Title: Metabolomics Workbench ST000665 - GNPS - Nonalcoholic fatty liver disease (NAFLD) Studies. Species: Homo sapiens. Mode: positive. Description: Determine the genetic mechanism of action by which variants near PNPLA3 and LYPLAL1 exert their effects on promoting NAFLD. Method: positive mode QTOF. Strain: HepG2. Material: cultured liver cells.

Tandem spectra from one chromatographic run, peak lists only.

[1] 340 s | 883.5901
184.0737(0.23), 689.5601(1.00)

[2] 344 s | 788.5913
184.0737(0.18), 730.5399(1.00), 788.5909(0.22)

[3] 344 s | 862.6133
184.0740(0.11), 804.5582(1.00), 862.6148(0.27)

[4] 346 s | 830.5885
184.0733(0.19), 339.2902(0.43), 377.3056(0.40), 641.5480(0.03), 730.5397(0.03),
731.5402(0.17), 777.5446(0.02), 795.5593(0.05), 812.6169(0.15), 813.5665(0.17),
830.5787(1.00)

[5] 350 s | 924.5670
184.0737(0.11), 730.5399(1.00), 924.5710(0.21)

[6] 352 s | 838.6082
184.0738(0.14), 652.5392(0.05), 653.5439(0.34), 780.5557(1.00)

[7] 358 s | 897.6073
184.0733(0.21), 703.5757(1.00), 897.6035(0.17)

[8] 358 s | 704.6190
86.0985(0.04), 125.0009(0.10), 184.0743(1.00), 184.9644(0.08), 185.0767(0.43),
686.5685(0.18), 702.3234(0.09)

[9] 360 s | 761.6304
184.0739(0.32), 703.5756(1.00)

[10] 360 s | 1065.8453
184.0726(0.17), 542.4915(0.05), 666.4781(0.10), 703.5762(1.00), 725.5587(0.71),
1065.8483(0.25)

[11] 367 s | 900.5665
184.0740(0.13), 706.5409(1.00), 900.5691(0.28)

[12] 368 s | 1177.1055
369.3533(0.98), 386.3815(0.04), 404.3900(1.00), 790.7466(0.39)

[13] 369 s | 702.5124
184.0730(0.07), 264.2686(0.06), 265.2704(0.07), 521.5155(0.04), 522.5162(0.10),
561.4880(1.00), 684.5660(0.37), 702.5175(0.93)

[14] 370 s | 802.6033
184.0727(0.22), 617.5438(0.10), 744.5529(1.00), 802.5944(0.61)

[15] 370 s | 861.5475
184.0727(0.04), 627.5351(1.00), 779.5335(0.07), 844.5203(0.13), 861.5585(0.69)

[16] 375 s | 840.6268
184.0736(0.13), 655.5563(0.44), 782.5691(1.00)

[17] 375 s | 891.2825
184.0742(0.07), 341.3025(0.08), 342.3071(0.09), 629.5464(0.21), 630.5530(0.56),
631.5586(1.00), 732.5536(0.06), 831.5123(0.04), 831.5411(0.06), 832.5797(0.20),
833.5914(0.38), 891.2791(0.10)

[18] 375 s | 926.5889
184.0734(0.12), 732.5542(1.00), 926.5839(0.22)

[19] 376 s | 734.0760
124.9997(0.07), 184.0731(1.00), 185.0759(0.31), 186.0772(0.04)

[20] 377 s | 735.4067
184.0735(1.00), 185.0766(0.45), 186.0780(0.32), 187.0804(0.05), 720.5574(0.18),
721.5618(0.06), 732.5544(0.17), 733.2101(0.05), 733.5618(0.07)

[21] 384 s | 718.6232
184.0734(0.33), 185.0759(0.05), 575.5024(0.11), 576.5069(0.16), 577.5095(1.00)

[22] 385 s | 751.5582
184.0730(0.69), 185.0747(0.12), 186.0791(0.14), 478.3326(0.08), 566.5200(0.12),
575.5005(0.10), 579.5356(1.00), 599.4974(0.09), 684.4692(0.07), 720.5472(0.25),
721.5559(0.28), 722.5637(0.20), 732.5466(0.10), 742.5549(0.08), 743.5290(0.34),
744.5462(0.22), 746.5769(0.17), 747.5693(0.09)

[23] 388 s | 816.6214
184.0734(0.16), 631.5618(0.20), 675.5327(0.05), 758.5696(1.00)

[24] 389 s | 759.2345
125.0003(0.06), 184.0735(1.00), 185.0761(0.26), 757.1412(0.07)

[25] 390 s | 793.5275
184.0733(0.08), 608.5569(0.06), 650.5216(0.20), 651.5244(0.22), 652.5287(1.00),
735.5661(0.04), 784.5851(0.10), 785.5923(0.06)

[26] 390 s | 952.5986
184.0732(0.12), 758.5695(1.00), 952.5961(0.23)

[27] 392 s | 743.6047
184.0737(0.10), 601.5181(0.09), 602.5233(1.00)

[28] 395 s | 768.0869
339.2908(0.10), 340.2947(0.10), 625.5211(0.14), 626.5235(1.00), 627.5287(0.54)

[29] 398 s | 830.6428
184.0732(0.17), 647.5013(0.06), 771.4927(0.06), 772.5867(1.00)

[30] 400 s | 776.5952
164.0082(0.01), 184.0732(0.14), 185.0773(0.05), 186.0774(0.05), 187.0807(0.01),
386.2780(0.01), 577.5161(0.02), 591.5351(0.03), 613.5223(0.01), 635.5013(0.08),
718.5737(0.01), 733.4766(0.03), 734.5701(0.01), 746.5723(0.02), 756.5523(0.01),
768.5479(0.02), 772.5836(0.01), 776.5970(1.00)

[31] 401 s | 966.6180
184.0733(0.10), 772.5862(1.00), 966.6138(0.22)

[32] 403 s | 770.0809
184.0728(0.73), 185.0758(0.07), 613.5240(0.09), 626.5186(0.06), 627.5289(0.15),
628.5364(1.00), 629.5405(0.41), 734.5717(0.19), 735.5718(0.21), 736.5770(0.28),
737.5800(0.15), 756.5513(0.17), 760.5876(0.41), 761.5884(0.64), 762.5963(0.30)

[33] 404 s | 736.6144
184.0739(1.00), 185.0770(0.43), 186.0782(0.19), 734.2183(0.05)

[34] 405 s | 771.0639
124.9977(0.05), 184.0724(0.72), 185.0757(0.09), 496.3472(0.05), 504.3456(0.06),
577.5127(0.07), 599.5071(0.05), 629.5422(0.45), 630.5491(0.10), 735.5750(0.08),
756.5360(0.06), 757.5815(0.07), 760.5859(0.99), 761.5916(0.64), 762.5944(1.00),
763.5974(0.47), 764.5878(0.06), 764.6116(0.07)

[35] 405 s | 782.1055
184.0737(0.65), 185.0778(0.08), 599.5015(0.06), 640.5425(0.05), 723.4927(0.07),
760.5877(0.67), 761.5900(1.00), 762.5928(0.45)

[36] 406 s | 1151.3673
184.0732(0.10), 723.4971(0.06), 734.5753(0.05), 748.5822(0.09), 760.5851(1.00),
761.5864(0.18), 762.6078(0.05), 782.5668(0.81), 783.5625(0.06), 784.5869(0.10),
1151.3605(0.19)

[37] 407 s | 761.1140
86.0979(0.05), 125.0004(0.11), 184.0735(1.00), 184.9636(0.05), 185.0757(0.13),
758.1476(0.05)

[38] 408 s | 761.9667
125.0004(0.09), 184.0733(1.00), 184.9634(0.05), 185.0759(0.32), 759.1490(0.08)

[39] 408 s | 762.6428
125.0003(0.08), 184.0736(1.00), 185.0763(0.56), 186.0781(0.32), 760.1505(0.14)

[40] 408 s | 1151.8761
184.0737(0.13), 723.4948(0.05), 748.5847(0.18), 749.5887(0.10), 760.5863(1.00),
761.5886(0.50), 762.5919(0.07), 782.5682(0.58), 783.5721(0.28), 784.5876(0.10),
1151.8657(0.20)

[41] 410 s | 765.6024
184.0732(0.10), 185.0766(0.05), 186.0777(0.07), 187.0804(0.03), 188.0813(0.01),
580.5385(0.02), 602.5209(0.01), 624.5075(0.04), 711.4901(0.01), 722.4634(0.01),
722.4907(0.01), 748.5804(0.03), 760.5861(0.03), 761.6075(0.01), 765.5991(1.00)

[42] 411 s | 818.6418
184.0729(0.15), 677.5485(0.33), 760.5845(1.00)

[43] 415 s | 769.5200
339.2902(0.12), 340.2941(0.11), 627.5362(0.19), 628.5367(1.00)

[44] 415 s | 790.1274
124.9997(0.04), 184.0730(1.00), 185.0765(0.38), 186.0771(0.29), 605.5532(0.05),
649.5122(0.06), 775.6022(0.06), 786.6015(0.05), 787.6057(0.06)

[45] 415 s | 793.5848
651.5358(0.10), 652.5372(1.00)

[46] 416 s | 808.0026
184.0727(0.73), 185.0772(0.07), 625.5222(0.10), 666.5484(0.06), 749.5099(0.12),
749.5886(0.32), 786.6024(0.90), 787.6049(1.00), 788.6055(0.28)

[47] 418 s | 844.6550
184.0738(0.13), 786.6031(1.00), 844.6566(0.18)

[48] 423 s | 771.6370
342.3093(0.06), 343.3120(0.05), 628.5389(0.25), 629.5430(0.22), 630.5453(1.00)

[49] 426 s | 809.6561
184.0732(0.51), 604.5421(0.02), 626.5214(0.11), 668.5584(0.07), 750.5120(0.15),
809.6479(1.00)

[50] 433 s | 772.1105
184.0732(0.07), 629.5511(0.10), 630.5552(1.00), 631.5590(0.40)

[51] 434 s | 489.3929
57.0690(0.04), 165.0528(0.15), 177.0934(0.25), 191.1051(0.04), 191.1135(0.08),
195.1034(0.45), 219.1030(0.06), 237.1139(0.53), 489.3963(1.00)

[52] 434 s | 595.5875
59.0626(0.17), 234.2060(0.01), 285.2434(0.02), 299.3095(0.01), 309.2400(0.04),
310.2484(0.03), 325.2754(0.10), 326.2774(0.12), 327.2878(0.03), 328.2979(0.02),
339.2911(0.05), 340.2903(0.04), 537.5389(0.05), 560.4800(0.16), 577.5780(0.02),
578.4816(0.05), 593.7095(0.02), 595.5891(1.00)

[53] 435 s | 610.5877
59.0626(0.06), 311.2568(0.30), 312.2616(0.43), 313.2651(0.32), 337.2729(0.14),
338.2765(0.32), 339.2813(0.28), 340.2931(0.10), 341.2957(0.08), 575.4945(1.00),
592.5660(0.04), 593.5056(0.22)

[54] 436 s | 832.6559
184.0733(0.14), 691.5672(0.08), 774.6010(1.00)

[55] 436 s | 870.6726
184.0734(0.12), 812.6163(1.00), 870.6694(0.16)

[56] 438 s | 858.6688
184.0742(0.13), 800.6196(1.00), 858.6605(0.18)

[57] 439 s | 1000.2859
184.0811(0.04), 341.0218(0.16), 355.0741(0.17), 356.0648(0.11), 357.0702(0.04),
371.1034(0.11), 372.0977(0.04), 373.0995(0.10), 416.0347(0.06), 429.0907(0.15),
430.0755(0.03), 430.0963(0.10), 431.1005(0.12), 445.1103(0.16), 446.1348(0.12),
763.6193(0.14), 764.5946(0.14), 1000.2769(1.00)

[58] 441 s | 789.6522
125.0008(0.09), 184.0736(1.00), 184.9637(0.06), 185.0763(0.38), 787.0900(0.16)

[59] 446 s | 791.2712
184.0734(1.00), 185.0764(0.32), 186.0774(0.18)

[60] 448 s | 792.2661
184.0726(1.00), 185.0755(0.40), 186.0775(0.32), 187.0805(0.06), 629.5538(0.07),
630.5551(0.07), 651.5341(0.23), 749.5101(0.12)

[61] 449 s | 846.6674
184.0732(0.13), 705.5823(0.08), 788.6176(1.00), 846.6683(0.15)

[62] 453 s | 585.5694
285.2435(0.22), 286.2469(0.20), 311.2595(0.47), 312.2633(0.53), 313.2751(0.67),
314.2782(0.76), 339.2910(0.19), 340.2947(0.26), 549.4888(0.04), 550.4908(1.00),
568.5024(0.12)

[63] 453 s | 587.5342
285.2415(0.04), 286.2466(0.06), 287.2472(0.06), 311.2575(0.06), 312.2613(0.15),
313.2684(0.28), 314.2740(0.33), 315.2801(0.29), 316.2826(0.16), 340.2935(0.06),
341.2962(0.08), 342.3002(0.04), 550.4902(0.07), 551.4976(0.06), 552.4978(1.00),
570.5089(0.07), 587.5312(0.45)

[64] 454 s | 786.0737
184.0738(0.61), 643.5700(0.07), 644.5709(1.00), 645.5719(0.33)

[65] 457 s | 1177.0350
311.2591(0.32), 313.2745(0.21), 339.2905(0.35), 549.4885(0.28), 567.4978(0.06),
575.5038(0.56), 584.5256(0.42), 593.5152(0.17), 610.5402(1.00), 1177.0338(0.15)

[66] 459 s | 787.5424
184.0737(1.00), 185.0763(0.09), 195.0367(0.32), 646.5833(0.11)

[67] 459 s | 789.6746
125.0006(0.07), 184.0744(1.00), 185.0768(0.39), 787.0903(0.13)

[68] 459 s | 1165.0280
299.2592(0.09), 311.2594(0.20), 313.2758(0.16), 339.2908(0.40), 537.4896(0.21),
549.4891(0.06), 563.5021(0.08), 572.5244(0.20), 575.5051(0.52), 584.5252(0.07),
593.5149(0.11), 598.5425(0.13), 610.5418(1.00), 1165.0294(0.16)

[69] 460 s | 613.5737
311.2585(0.08), 312.2629(0.20), 313.2666(0.23), 314.2714(0.18), 315.2811(0.07),
339.2876(0.16), 340.2932(0.36), 341.2972(0.41), 342.3004(0.22), 576.5077(0.06),
578.5150(1.00), 596.5250(0.09)

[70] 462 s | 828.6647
184.0737(0.62), 185.0767(0.08), 630.6144(0.08), 648.6288(0.52), 666.6401(1.00),
810.6797(0.20)

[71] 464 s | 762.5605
184.0741(1.00), 185.0757(0.07), 619.5693(0.04), 620.5675(0.07), 621.5724(0.47),
663.4536(0.06)

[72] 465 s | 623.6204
59.0628(0.23), 191.1791(0.01), 257.2255(0.02), 258.2308(0.02), 275.2399(0.03),
276.2412(0.03), 299.2580(0.05), 300.2633(0.05), 310.3135(0.01), 313.2746(0.19),
314.2782(0.17), 349.2774(0.03), 350.2769(0.03), 354.3099(0.02), 565.5683(0.08),
588.5091(0.17), 606.5172(0.06), 623.6192(1.00)

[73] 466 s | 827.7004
184.0735(0.18), 264.2693(0.11), 265.2724(0.07), 617.6063(0.07), 628.6020(0.07),
629.6075(0.37), 631.6214(0.06), 646.6143(0.08), 647.6183(0.41), 665.6294(0.05),
809.6699(1.00)

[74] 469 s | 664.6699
264.2709(0.13), 282.2794(0.11), 299.3066(0.07), 310.3105(0.12), 327.3360(0.08),
340.2920(0.08), 341.2994(0.07), 364.2942(0.07), 495.2679(0.09), 496.2685(0.18),
552.3366(0.19), 565.5638(1.00), 608.3929(0.23), 628.6051(0.10), 629.5417(0.25),
646.6165(0.55), 647.5471(0.18), 664.6647(0.44)
